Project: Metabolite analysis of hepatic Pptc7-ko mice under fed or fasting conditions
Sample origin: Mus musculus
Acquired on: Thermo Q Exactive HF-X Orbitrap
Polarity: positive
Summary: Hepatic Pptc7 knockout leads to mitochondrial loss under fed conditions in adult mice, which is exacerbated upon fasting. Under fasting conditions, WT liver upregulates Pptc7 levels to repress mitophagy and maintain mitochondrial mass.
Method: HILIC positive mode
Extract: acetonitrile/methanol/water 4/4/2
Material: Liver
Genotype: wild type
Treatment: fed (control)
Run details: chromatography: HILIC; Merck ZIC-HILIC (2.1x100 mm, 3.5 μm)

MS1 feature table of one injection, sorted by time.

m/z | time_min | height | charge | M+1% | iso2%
298.1401 | 11.67 | 4.4e5 | - | - | -
378.0683 | 11.67 | 4.3e5 | - | - | -
765.1028 | 11.67 | 3.9e5 | - | - | -
356.0770 | 11.67 | 3.5e5 | - | - | -
540.1210 | 11.67 | 3.5e5 | - | - | -
561.1391 | 11.67 | 3.2e5 | - | - | -
257.0985 | 11.68 | 1.6e6 | - | - | -
243.0257 | 11.68 | 1.4e6 | - | - | -
240.0990 | 11.68 | 5.8e5 | - | - | -
555.1963 | 11.68 | 5.5e5 | - | - | -
258.3268 | 11.68 | 4.8e5 | - | - | -
404.0248 | 11.68 | 3.5e5 | - | - | -
304.1752 | 11.70 | 4.5e5 | - | - | -
414.0637 | 11.71 | 1.2e6 | - | - | -
132.1018 | 11.71 | 9.7e5 | - | - | -
374.1440 | 11.71 | 6.7e5 | - | - | -
257.8904 | 11.71 | 3.2e5 | - | - | -
354.1384 | 11.72 | 1.3e6 | - | - | -
146.0186 | 11.72 | 6.3e5 | - | - | -
380.1543 | 11.72 | 5.7e5 | - | - | -
205.0815 | 11.72 | 5.3e5 | - | - | -
118.0863 | 11.73 | 3.5e6 | 1 | 7 | -
229.1543 | 11.73 | 3.2e6 | 1 | 13 | -
147.0762 | 11.73 | 2.8e6 | - | - | -
357.2125 | 11.73 | 2.0e6 | - | - | -
130.0498 | 11.73 | 1.5e6 | - | - | -
142.0861 | 11.73 | 1.4e6 | - | - | -
247.0934 | 11.73 | 1.3e6 | - | - | -
689.2098 | 11.73 | 1.2e6 | - | - | -
142.9479 | 11.73 | 1.1e6 | - | - | -
369.2125 | 11.73 | 1.1e6 | - | - | -
191.0659 | 11.73 | 9.6e5 | - | - | -
708.5102 | 11.73 | 9.2e5 | 1 | 71 | -
274.2735 | 11.73 | 8.6e5 | - | - | -
721.5053 | 11.73 | 7.1e5 | 1 | 40 | -
460.2686 | 11.73 | 6.9e5 | 1 | 27 | -
680.4788 | 11.73 | 3.9e5 | 1 | 52 | -
262.9058 | 11.73 | 3.5e5 | - | - | -
366.1279 | 11.73 | 3.4e5 | - | - | -
231.0971 | 11.74 | 2.3e6 | 1 | 10 | -
